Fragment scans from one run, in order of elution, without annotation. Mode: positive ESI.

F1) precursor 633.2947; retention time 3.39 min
|m/z|rel. int.|
|---:|---:|
|121.067|182|
|139.074|383|
|251.142|135|
|301.123|141|
|317.181|154|
|319.133|122|
|321.165|179|
|323.139|170|
|337.106|374|
|338.101|189|
|363.168|122|
|364.174|258|
|376.163|198|
|377.178|129|
|389.194|129|
|399.192|126|
|448.186|129|
|449.197|210|
|450.195|468|
|465.220|314|
|508.203|974|
|509.213|556|
|510.216|138|
|511.232|148|
|577.222|141|
|600.155|129|
|616.196|126|
|633.291|999|

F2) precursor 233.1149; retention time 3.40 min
|m/z|rel. int.|
|---:|---:|
|87.042|268|
|95.072|236|
|105.037|471|
|105.072|195|
|107.085|154|
|109.099|195|
|129.128|211|
|142.058|219|
|143.104|211|
|147.077|187|
|164.082|211|
|165.069|325|
|168.045|252|
|177.003|195|
|183.009|162|
|183.079|179|
|190.087|138|
|191.100|244|
|200.094|179|
|201.048|219|
|203.046|284|
|208.057|236|
|209.064|414|
|209.114|301|
|215.021|171|
|219.055|154|
|229.074|146|
|233.112|999|

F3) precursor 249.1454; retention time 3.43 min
|m/z|rel. int.|
|---:|---:|
|99.080|31|
|105.039|38|
|109.062|23|
|133.102|24|
|153.096|25|
|160.072|35|
|179.001|19|
|181.009|16|
|191.060|20|
|208.088|31|
|216.028|38|
|217.092|23|
|227.130|48|
|229.071|24|
|229.095|36|
|232.134|35|
|247.136|20|
|249.146|999|

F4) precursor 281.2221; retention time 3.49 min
|m/z|rel. int.|
|---:|---:|
|107.048|156|
|119.086|20|
|132.092|21|
|145.073|20|
|151.117|38|
|152.132|65|
|158.101|21|
|165.134|74|
|171.048|18|
|178.063|22|
|182.040|18|
|185.095|19|
|189.080|18|
|189.125|39|
|193.067|18|
|193.154|20|
|209.156|18|
|210.071|26|
|211.074|208|
|225.096|45|
|235.155|19|
|235.214|50|
|241.104|18|
|263.181|30|
|263.213|407|
|264.145|23|
|264.212|25|
|281.224|999|

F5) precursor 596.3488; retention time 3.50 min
|m/z|rel. int.|
|---:|---:|
|164.071|34|
|180.102|24|
|211.123|58|
|212.128|27|
|225.138|39|
|270.134|24|
|271.143|44|
|283.145|23|
|285.159|143|
|286.163|34|
|343.165|555|
|344.171|959|
|345.175|366|
|346.178|53|
|468.248|126|
|469.255|113|
|470.264|99|
|471.266|23|
|593.332|999|
|594.336|421|
|596.348|62|

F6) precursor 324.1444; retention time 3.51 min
|m/z|rel. int.|
|---:|---:|
|95.047|314|
|100.116|516|
|105.068|393|
|124.077|909|
|126.090|584|
|127.108|337|
|147.048|483|
|169.065|314|
|189.155|326|
|215.022|370|
|237.065|303|
|237.155|292|
|249.146|471|
|250.147|393|
|262.141|494|
|264.130|303|
|265.103|404|
|265.150|326|
|269.147|303|
|277.067|427|
|291.083|314|
|292.195|292|
|301.097|359|
|302.097|359|
|307.224|393|
|321.176|404|
|322.173|460|
|324.141|999|

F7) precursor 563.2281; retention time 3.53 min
|m/z|rel. int.|
|---:|---:|
|175.980|26|
|249.109|191|
|249.149|61|
|285.116|25|
|297.159|35|
|335.182|39|
|337.105|999|
|337.191|30|
|338.059|21|
|338.106|227|
|339.111|59|
|397.186|24|
|467.176|20|
|533.501|27|
|560.403|26|
|561.388|47|

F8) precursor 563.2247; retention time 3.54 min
|m/z|rel. int.|
|---:|---:|
|203.128|41|
|206.937|42|
|230.143|40|
|249.112|122|
|249.144|124|
|249.242|47|
|250.112|39|
|298.163|51|
|308.017|40|
|335.142|50|
|337.103|999|
|337.195|44|
|338.107|257|
|365.134|42|
|384.227|51|
|392.885|44|
|435.199|51|
|461.281|46|
|492.745|44|
|519.170|41|
|531.059|53|
|541.191|42|
|549.188|63|
|558.021|40|
|560.310|53|
|560.400|150|
|561.272|55|
|561.352|48|

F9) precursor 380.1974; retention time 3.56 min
|m/z|rel. int.|
|---:|---:|
|101.062|30|
|134.061|28|
|169.079|27|
|170.087|38|
|181.083|26|
|183.057|29|
|183.100|24|
|184.098|28|
|187.116|23|
|197.108|42|
|210.168|26|
|220.139|26|
|225.099|28|
|239.123|36|
|257.120|44|
|260.092|27|
|290.132|26|
|291.142|38|
|294.195|30|
|299.137|194|
|300.137|39|
|301.152|24|
|305.162|32|
|320.177|63|
|335.228|25|
|346.296|26|
|364.174|32|
|380.197|999|

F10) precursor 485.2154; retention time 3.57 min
|m/z|rel. int.|
|---:|---:|
|91.885|24|
|107.052|61|
|117.035|29|
|158.998|24|
|165.063|29|
|178.100|24|
|179.101|25|
|182.069|35|
|193.123|24|
|201.085|24|
|259.105|24|
|263.128|26|
|267.052|30|
|271.964|25|
|285.177|66|
|303.165|34|
|319.116|40|
|336.995|24|
|343.202|27|
|349.229|24|
|359.148|35|
|401.159|24|
|417.234|24|
|429.227|30|
|482.204|55|
|482.729|45|
|483.167|25|
|485.215|999|

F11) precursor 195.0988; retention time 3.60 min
|m/z|rel. int.|
|---:|---:|
|93.061|83|
|95.051|73|
|125.092|69|
|133.066|51|
|136.047|51|
|138.099|49|
|145.054|64|
|149.135|49|
|163.081|91|
|168.059|66|
|173.063|71|
|174.053|64|
|177.038|49|
|195.101|999|

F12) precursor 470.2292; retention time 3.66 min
|m/z|rel. int.|
|---:|---:|
|126.091|33|
|180.099|64|
|196.072|34|
|198.063|33|
|199.121|43|
|211.120|50|
|211.151|24|
|215.022|35|
|270.103|28|
|281.128|37|
|318.166|25|
|321.121|24|
|322.672|25|
|327.134|45|
|329.220|29|
|345.088|44|
|345.145|999|
|346.151|203|
|347.232|59|
|376.689|26|
|390.132|25|
|393.227|35|
|423.327|47|
|451.187|36|
|467.205|44|
|467.261|84|
|468.245|106|
|470.229|438|

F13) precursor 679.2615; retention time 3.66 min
|m/z|rel. int.|
|---:|---:|
|127.038|26|
|149.060|52|
|177.166|27|
|263.125|38|
|335.180|105|
|337.104|789|
|338.106|120|
|351.216|62|
|363.183|28|
|365.133|999|
|365.192|50|
|365.256|32|
|366.139|296|
|367.142|62|
|367.208|31|
|368.185|28|
|387.162|28|
|388.134|26|
|417.168|27|
|447.225|31|
|472.154|31|
|507.608|31|
|558.705|34|
|576.203|30|
|592.450|37|
|602.845|28|
|670.374|30|
|677.380|33|

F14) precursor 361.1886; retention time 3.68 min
|m/z|rel. int.|
|---:|---:|
|97.102|30|
|105.035|210|
|106.037|53|
|155.065|29|
|163.076|889|
|164.055|29|
|164.080|53|
|165.078|32|
|169.080|64|
|200.123|36|
|207.103|32|
|211.032|31|
|214.137|39|
|225.126|41|
|228.117|41|
|229.130|41|
|247.126|37|
|272.057|35|
|273.162|88|
|289.146|38|
|290.148|34|
|299.159|36|
|301.153|999|
|302.158|112|
|303.156|32|
|307.190|60|
|309.210|37|
|324.226|44|

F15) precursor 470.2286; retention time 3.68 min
|m/z|rel. int.|
|---:|---:|
|102.050|120|
|109.100|139|
|116.939|108|
|151.037|99|
|161.094|105|
|169.104|99|
|177.093|105|
|192.055|130|
|193.088|114|
|194.088|105|
|203.066|105|
|211.093|163|
|226.112|148|
|231.136|105|
|257.130|154|
|268.096|151|
|345.145|999|
|346.150|262|
|351.128|120|
|353.248|157|
|407.115|120|
|421.115|105|
|432.163|102|
|451.209|111|
|452.197|136|
|467.251|166|
|468.236|157|
|470.225|922|

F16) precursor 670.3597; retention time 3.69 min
|m/z|rel. int.|
|---:|---:|
|163.073|54|
|197.117|36|
|287.154|42|
|290.166|48|
|318.201|36|
|334.157|41|
|337.108|48|
|348.166|71|
|349.180|42|
|363.197|51|
|364.177|65|
|370.247|40|
|418.145|36|
|422.207|996|
|423.210|284|
|424.130|43|
|424.223|115|
|435.698|40|
|454.085|37|
|500.210|42|
|519.295|45|
|529.177|37|
|546.279|148|
|547.275|47|
|586.020|40|
|667.248|40|
|668.358|67|
|670.362|999|

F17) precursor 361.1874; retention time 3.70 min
|m/z|rel. int.|
|---:|---:|
|105.033|225|
|117.091|28|
|126.106|28|
|134.102|32|
|139.075|28|
|149.064|36|
|163.075|601|
|164.078|85|
|174.091|28|
|194.062|35|
|197.117|29|
|214.145|54|
|215.018|32|
|227.119|82|
|228.123|36|
|236.134|55|
|242.146|40|
|255.099|31|
|258.134|32|
|259.138|47|
|273.161|95|
|286.134|34|
|290.156|32|
|301.153|999|
|302.160|116|
|324.652|32|
|345.203|30|
|361.188|129|

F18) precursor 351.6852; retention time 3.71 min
|m/z|rel. int.|
|---:|---:|
|78.944|49|
|124.075|354|
|125.083|145|
|126.088|220|
|127.094|51|
|152.080|41|
|227.098|42|
|233.080|39|
|247.119|58|
|271.135|55|
|273.131|77|
|275.116|39|
|280.138|151|
|281.133|115|
|289.143|363|
|290.133|51|
|307.138|46|
|309.118|45|
|320.112|41|
|321.124|98|
|321.157|90|
|324.105|39|
|325.159|39|
|333.678|62|
|342.684|395|
|343.167|137|
|349.196|65|
|351.688|999|

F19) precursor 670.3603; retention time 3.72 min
|m/z|rel. int.|
|---:|---:|
|164.073|34|
|257.134|47|
|259.146|31|
|288.153|25|
|290.168|51|
|304.179|33|
|305.184|37|
|337.109|33|
|349.177|49|
|358.104|26|
|359.184|22|
|361.197|28|
|363.199|65|
|364.194|29|
|422.205|999|
|423.210|328|
|424.213|89|
|429.277|27|
|431.277|34|
|475.281|24|
|488.277|22|
|489.279|27|
|546.128|23|
|546.288|53|
|547.287|52|
|548.301|30|
|667.747|24|
|670.357|730|

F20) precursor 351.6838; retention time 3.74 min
|m/z|rel. int.|
|---:|---:|
|112.018|88|
|113.058|117|
|121.100|73|
|124.075|501|
|125.082|344|
|126.088|113|
|130.066|111|
|148.068|77|
|151.103|66|
|166.091|143|
|187.106|83|
|190.139|66|
|192.088|70|
|225.124|83|
|245.142|68|
|249.800|75|
|271.142|64|
|277.114|90|
|278.136|64|
|287.263|70|
|289.146|205|
|315.080|88|
|333.671|72|
|333.694|70|
|342.172|90|
|342.687|243|
|343.179|209|
|351.683|999|

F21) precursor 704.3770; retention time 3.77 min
|m/z|rel. int.|
|---:|---:|
|180.103|77|
|181.049|85|
|269.123|71|
|289.132|73|
|305.147|57|
|336.150|59|
|337.154|85|
|343.164|999|
|344.168|300|
|350.145|71|
|365.105|77|
|365.140|234|
|381.143|138|
|410.180|100|
|411.203|107|
|452.196|136|
|453.205|159|
|454.213|121|
|466.233|58|
|536.289|99|
|577.277|419|
|578.280|200|
|579.289|258|
|591.316|933|
|592.320|542|
|702.303|121|
|702.363|617|
|704.377|343|

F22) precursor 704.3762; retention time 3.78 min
|m/z|rel. int.|
|---:|---:|
|164.068|64|
|276.142|66|
|289.136|87|
|343.163|999|
|344.167|293|
|355.168|62|
|365.137|235|
|382.155|71|
|396.157|102|
|411.200|86|
|412.195|67|
|414.208|62|
|452.197|163|
|454.212|105|
|455.219|59|
|466.233|108|
|467.240|76|
|534.283|60|
|536.286|98|
|577.278|252|
|578.286|141|
|579.291|197|
|580.284|137|
|591.318|951|
|592.321|510|
|593.328|128|
|702.360|290|
|704.377|625|

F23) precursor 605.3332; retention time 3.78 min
|m/z|rel. int.|
|---:|---:|
|124.085|33|
|164.072|47|
|180.101|394|
|194.116|36|
|211.128|74|
|215.030|29|
|232.090|28|
|261.110|77|
|283.145|45|
|297.160|36|
|301.157|45|
|303.171|274|
|317.156|41|
|330.105|29|
|337.108|61|
|357.183|999|
|358.182|208|
|360.200|32|
|365.138|140|
|366.135|31|
|369.222|39|
|395.120|29|
|480.242|35|
|482.222|95|
|483.302|39|
|589.309|29|
|603.301|37|
|605.335|481|

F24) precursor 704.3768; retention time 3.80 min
|m/z|rel. int.|
|---:|---:|
|287.116|57|
|323.140|44|
|336.147|43|
|340.168|45|
|343.166|999|
|344.172|330|
|345.168|42|
|365.136|97|
|381.147|93|
|382.143|52|
|406.217|48|
|452.199|115|
|455.224|58|
|466.232|71|
|467.248|52|
|523.256|52|
|536.289|159|
|577.283|130|
|578.282|71|
|579.290|375|
|580.292|96|
|581.302|41|
|591.318|726|
|592.319|338|
|593.331|181|
|594.329|45|
|702.358|221|
|704.378|599|

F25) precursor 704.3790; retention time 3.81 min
|m/z|rel. int.|
|---:|---:|
|180.104|85|
|309.123|74|
|318.146|77|
|321.122|68|
|343.166|847|
|344.171|449|
|345.175|179|
|363.144|74|
|365.140|230|
|381.143|92|
|382.145|92|
|452.201|76|
|454.203|91|
|466.238|106|
|523.253|85|
|536.284|214|
|577.281|79|
|579.287|300|
|580.297|253|
|581.300|77|
|591.317|999|
|592.314|291|
|593.333|440|
|594.335|176|
|595.347|89|
|702.338|111|
|702.369|136|
|704.373|834|

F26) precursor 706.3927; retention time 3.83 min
|m/z|rel. int.|
|---:|---:|
|180.101|107|
|263.097|107|
|322.142|111|
|323.170|104|
|338.154|104|
|343.165|868|
|344.171|712|
|349.203|111|
|365.133|548|
|366.142|300|
|394.211|100|
|411.200|226|
|467.243|109|
|468.239|146|
|507.245|118|
|536.285|237|
|537.288|157|
|579.292|710|
|580.298|187|
|581.300|118|
|591.316|685|
|592.322|242|
|593.332|614|
|594.299|157|
|594.336|178|
|595.334|159|
|704.375|999|
|706.394|213|

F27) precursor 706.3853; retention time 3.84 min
|m/z|rel. int.|
|---:|---:|
|281.148|96|
|337.094|101|
|343.162|999|
|344.172|588|
|365.141|739|
|366.139|250|
|380.126|101|
|407.060|117|
|455.212|112|
|456.250|117|
|458.204|382|
|459.211|101|
|468.246|182|
|469.249|193|
|477.242|107|
|536.285|156|
|579.289|502|
|580.300|268|
|591.315|640|
|592.330|302|
|593.334|955|
|594.339|458|
|688.354|109|
|703.312|130|
|703.362|117|
|704.249|164|
|704.379|786|
|706.383|455|

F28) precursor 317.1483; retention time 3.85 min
|m/z|rel. int.|
|---:|---:|
|105.032|137|
|149.058|999|
|150.062|176|
|151.063|21|
|166.084|22|
|217.138|22|
|229.102|28|
|229.134|75|
|257.129|142|
|271.149|38|
|289.153|78|
|299.140|60|
|317.150|92|

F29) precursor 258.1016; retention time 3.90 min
|m/z|rel. int.|
|---:|---:|
|77.038|51|
|105.034|142|
|106.038|115|
|115.006|48|
|117.092|120|
|133.018|50|
|141.089|48|
|149.012|43|
|160.125|41|
|160.991|72|
|163.074|611|
|164.078|662|
|165.079|48|
|179.001|70|
|180.005|67|
|187.004|51|
|197.013|236|
|197.159|97|
|205.082|58|
|207.071|44|
|215.022|240|
|215.123|79|
|226.897|51|
|228.141|48|
|238.080|50|
|239.129|113|
|249.111|43|
|258.100|999|

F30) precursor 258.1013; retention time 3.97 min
|m/z|rel. int.|
|---:|---:|
|104.912|46|
|105.033|237|
|117.002|39|
|117.094|64|
|123.075|37|
|124.047|41|
|137.101|35|
|145.092|35|
|147.980|38|
|160.988|48|
|163.073|346|
|164.078|220|
|179.000|232|
|186.109|36|
|189.038|42|
|191.044|34|
|197.012|395|
|197.082|223|
|198.016|42|
|206.091|112|
|207.091|56|
|209.066|122|
|215.021|473|
|218.063|34|
|239.126|108|
|240.133|43|
|254.851|32|
|258.101|999|

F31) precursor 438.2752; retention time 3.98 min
|m/z|rel. int.|
|---:|---:|
|183.095|48|
|197.106|31|
|227.127|26|
|239.118|34|
|257.128|737|
|258.132|103|
|313.195|60|
|314.198|999|
|315.203|195|
|316.208|31|
|401.219|51|
|436.272|22|
|438.274|932|

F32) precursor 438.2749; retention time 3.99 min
|m/z|rel. int.|
|---:|---:|
|124.075|34|
|125.081|26|
|163.073|26|
|164.070|43|
|182.089|26|
|183.089|23|
|184.100|27|
|197.107|39|
|237.041|24|
|243.109|27|
|257.128|662|
|258.131|93|
|287.151|22|
|313.192|109|
|314.140|31|
|314.199|984|
|315.200|250|
|316.218|21|
|402.219|23|
|405.227|23|
|435.281|54|
|436.232|33|
|436.271|38|
|438.276|999|

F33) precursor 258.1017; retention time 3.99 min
|m/z|rel. int.|
|---:|---:|
|91.050|122|
|97.033|80|
|105.033|368|
|109.100|103|
|117.091|245|
|121.019|107|
|144.101|92|
|144.983|84|
|157.052|107|
|160.997|115|
|161.096|103|
|163.076|360|
|164.080|953|
|165.082|199|
|165.993|88|
|182.988|100|
|197.009|329|
|197.085|153|
|198.126|119|
|199.132|111|
|206.094|88|
|209.070|96|
|215.025|92|
|229.050|92|
|231.175|88|
|239.129|375|
|256.304|100|
|258.102|999|

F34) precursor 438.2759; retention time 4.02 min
|m/z|rel. int.|
|---:|---:|
|180.102|22|
|183.091|44|
|195.091|31|
|197.106|65|
|257.128|664|
|258.130|119|
|313.191|67|
|314.199|999|
|315.202|210|
|435.242|22|
|435.264|22|
|436.244|29|
|436.272|24|
|438.275|987|

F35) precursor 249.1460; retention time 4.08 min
|m/z|rel. int.|
|---:|---:|
|134.045|73|
|139.109|80|
|148.111|132|
|163.079|83|
|165.041|80|
|181.105|114|
|187.020|121|
|191.086|94|
|196.107|111|
|197.010|76|
|215.012|87|
|217.073|62|
|232.204|66|
|233.153|87|
|236.012|104|
|237.107|73|
|244.999|90|
|247.088|153|
|249.147|999|

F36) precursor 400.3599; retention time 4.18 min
|m/z|rel. int.|
|---:|---:|
|84.084|7|
|97.102|8|
|99.081|7|
|123.080|11|
|126.098|6|
|131.080|8|
|133.112|6|
|138.126|7|
|152.007|7|
|167.085|7|
|175.146|8|
|179.049|7|
|209.151|7|
|213.118|9|
|227.128|9|
|245.139|13|
|309.172|6|
|310.069|6|
|329.212|7|
|345.264|7|
|363.279|7|
|382.303|6|
|385.162|8|
|385.219|12|
|398.151|8|
|398.214|7|
|398.342|245|
|400.357|999|

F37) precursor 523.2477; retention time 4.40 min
|m/z|rel. int.|
|---:|---:|
|109.062|47|
|119.086|74|
|121.100|59|
|123.043|145|
|187.075|88|
|193.124|169|
|194.127|59|
|207.140|64|
|217.123|161|
|231.140|183|
|232.137|57|
|244.141|75|
|257.154|105|
|299.200|579|
|300.200|57|
|303.157|60|
|327.196|249|
|345.205|685|
|346.202|78|
|347.220|64|
|420.214|61|
|421.231|55|
|463.198|49|
|503.345|66|
|506.223|238|
|521.287|124|
|521.346|158|
|523.249|999|

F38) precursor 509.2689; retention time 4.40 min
|m/z|rel. int.|
|---:|---:|
|123.049|134|
|133.058|152|
|164.080|141|
|173.132|156|
|183.110|163|
|193.121|557|
|217.125|186|
|231.139|301|
|241.126|186|
|245.146|178|
|257.150|163|
|301.219|171|
|303.185|152|
|313.218|713|
|314.220|312|
|316.184|178|
|331.230|999|
|332.232|212|
|355.174|223|
|373.280|271|
|405.135|134|
|408.055|182|
|415.160|145|
|487.561|149|
|492.245|360|
|493.229|134|
|507.229|182|
|507.306|275|

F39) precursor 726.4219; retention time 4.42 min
|m/z|rel. int.|
|---:|---:|
|131.098|21|
|149.059|28|
|269.134|25|
|275.154|27|
|313.187|60|
|316.207|24|
|348.169|30|
|360.249|21|
|361.243|21|
|362.178|23|
|374.238|22|
|404.239|21|
|405.234|52|
|407.242|23|
|418.246|46|
|419.254|28|
|434.283|49|
|477.267|24|
|478.192|31|
|478.271|999|
|479.274|319|
|480.270|61|
|602.348|89|
|604.363|33|
|605.273|25|
|710.352|21|
|723.431|23|
|726.422|714|

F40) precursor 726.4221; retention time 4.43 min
|m/z|rel. int.|
|---:|---:|
|313.189|23|
|315.205|41|
|316.205|26|
|321.158|29|
|360.237|66|
|375.183|33|
|386.940|27|
|403.324|29|
|404.239|26|
|405.235|34|
|406.246|47|
|413.138|23|
|415.693|23|
|418.251|58|
|419.253|52|
|423.204|26|
|478.271|913|
|479.278|381|
|480.277|87|
|481.290|29|
|485.332|24|
|545.348|48|
|602.345|127|
|603.350|76|
|604.361|77|
|605.377|31|
|724.419|25|
|726.424|999|

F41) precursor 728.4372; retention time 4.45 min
|m/z|rel. int.|
|---:|---:|
|301.158|56|
|313.202|61|
|315.218|70|
|347.236|60|
|353.099|64|
|369.189|60|
|396.223|61|
|418.253|57|
|419.251|77|
|420.267|76|
|420.291|66|
|421.252|68|
|477.257|78|
|478.269|818|
|479.280|382|
|481.283|103|
|489.280|73|
|531.329|74|
|544.357|59|
|546.355|70|
|577.347|60|
|587.341|66|
|590.333|61|
|602.347|146|
|603.349|63|
|604.365|59|
|726.421|999|
|728.436|662|

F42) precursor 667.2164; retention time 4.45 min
|m/z|rel. int.|
|---:|---:|
|281.103|26|
|297.132|21|
|337.105|460|
|337.200|24|
|338.109|75|
|339.111|34|
|351.211|23|
|353.100|999|
|353.226|29|
|354.101|188|
|355.106|40|
|365.144|24|
|371.173|22|
|488.727|25|
|665.325|34|

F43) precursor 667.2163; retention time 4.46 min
|m/z|rel. int.|
|---:|---:|
|219.018|21|
|270.136|21|
|272.115|21|
|337.105|592|
|337.153|33|
|337.197|36|
|338.111|65|
|339.185|21|
|349.209|25|
|351.214|26|
|353.099|999|
|353.232|54|
|354.105|184|
|354.210|28|
|355.101|48|
|391.178|21|
|496.202|26|
|511.126|23|
|582.169|21|

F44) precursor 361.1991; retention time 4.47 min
|m/z|rel. int.|
|---:|---:|
|105.032|62|
|123.042|108|
|149.057|45|
|163.074|879|
|164.082|54|
|171.120|76|
|173.060|67|
|177.089|45|
|179.106|49|
|191.108|150|
|192.108|50|
|195.983|47|
|199.073|50|
|229.121|46|
|241.124|268|
|242.126|131|
|269.122|239|
|283.131|84|
|287.128|605|
|288.137|98|
|297.184|290|
|325.179|544|
|326.190|48|
|343.192|999|
|344.196|340|
|359.219|144|
|359.261|52|
|361.196|501|

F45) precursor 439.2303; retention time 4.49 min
|m/z|rel. int.|
|---:|---:|
|105.074|25|
|129.053|47|
|136.075|25|
|140.145|29|
|176.131|29|
|195.069|25|
|211.096|28|
|231.146|28|
|245.143|33|
|251.130|27|
|251.161|26|
|263.161|25|
|289.214|31|
|306.075|25|
|333.670|28|
|340.146|31|
|342.683|33|
|374.688|26|
|382.179|31|
|388.670|42|
|400.079|38|
|420.778|29|
|421.220|25|
|423.272|26|
|436.275|35|
|437.211|35|
|437.264|121|
|439.230|999|

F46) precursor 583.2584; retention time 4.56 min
|m/z|rel. int.|
|---:|---:|
|204.162|33|
|209.106|45|
|210.111|44|
|227.128|51|
|239.119|31|
|253.128|52|
|267.154|35|
|269.133|43|
|284.120|45|
|297.122|608|
|298.125|162|
|299.137|92|
|300.143|59|
|311.128|29|
|337.107|93|
|338.107|43|
|364.027|29|
|431.288|43|
|436.190|32|
|437.188|52|
|450.202|34|
|451.212|36|
|461.191|43|
|523.242|39|
|555.266|42|
|580.351|52|
|581.358|46|
|583.258|999|

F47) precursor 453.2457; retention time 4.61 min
|m/z|rel. int.|
|---:|---:|
|159.115|65|
|175.007|54|
|175.150|95|
|183.107|47|
|189.171|54|
|211.146|63|
|217.006|49|
|227.124|153|
|241.194|50|
|303.989|47|
|321.258|57|
|331.218|52|
|332.233|50|
|335.188|54|
|339.270|57|
|348.682|61|
|375.178|54|
|399.331|74|
|400.335|53|
|414.302|403|
|415.301|196|
|417.337|162|
|432.299|86|
|436.470|53|
|451.232|59|
|451.276|77|
|451.327|47|
|453.247|999|

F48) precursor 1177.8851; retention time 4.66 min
|m/z|rel. int.|
|---:|---:|
|189.163|20|
|195.136|26|
|201.163|23|
|215.179|28|
|247.168|22|
|339.269|44|
|357.279|999|
|358.283|297|
|359.285|46|
|375.289|141|
|376.293|34|
|749.571|48|
|750.575|22|
|767.582|68|
|768.588|32|
|785.591|79|
|786.602|39|

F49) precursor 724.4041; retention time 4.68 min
|m/z|rel. int.|
|---:|---:|
|125.051|115|
|155.109|118|
|184.070|233|
|205.146|103|
|239.122|100|
|285.156|106|
|294.137|103|
|328.208|118|
|411.229|136|
|434.228|121|
|440.164|109|
|460.151|127|
|468.287|162|
|469.290|121|
|482.291|127|
|483.309|127|
|485.251|183|
|501.959|103|
|527.313|192|
|541.328|109|
|542.313|106|
|556.723|118|
|558.292|150|
|600.345|106|
|601.326|383|
|633.157|103|
|721.402|183|
|724.411|999|

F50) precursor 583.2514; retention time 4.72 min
|m/z|rel. int.|
|---:|---:|
|259.141|24|
|267.155|25|
|269.137|73|
|270.144|26|
|311.745|20|
|335.216|132|
|336.217|23|
|337.105|999|
|337.234|52|
|338.109|224|
|339.109|33|
|580.351|24|
|581.295|27|
|581.362|61|

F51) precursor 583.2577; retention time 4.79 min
|m/z|rel. int.|
|---:|---:|
|85.063|87|
|208.089|85|
|227.128|90|
|238.106|142|
|251.118|187|
|253.107|90|
|267.163|142|
|281.088|130|
|283.108|85|
|297.128|90|
|337.104|433|
|338.109|184|
|343.125|179|
|344.124|207|
|378.173|82|
|386.154|105|
|391.287|105|
|396.226|112|
|424.210|82|
|495.198|204|
|553.213|115|
|565.258|92|
|568.222|107|
|569.221|85|
|580.344|92|
|581.279|130|
|581.318|257|
|583.256|999|

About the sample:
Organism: Homo sapiens
MS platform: maXis
Study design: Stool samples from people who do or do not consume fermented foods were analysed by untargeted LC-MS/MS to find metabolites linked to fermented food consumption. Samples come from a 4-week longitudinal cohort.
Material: feces
Project: Danone fermentation study
Tags: fecal, fermentation, fermented foods
MassIVE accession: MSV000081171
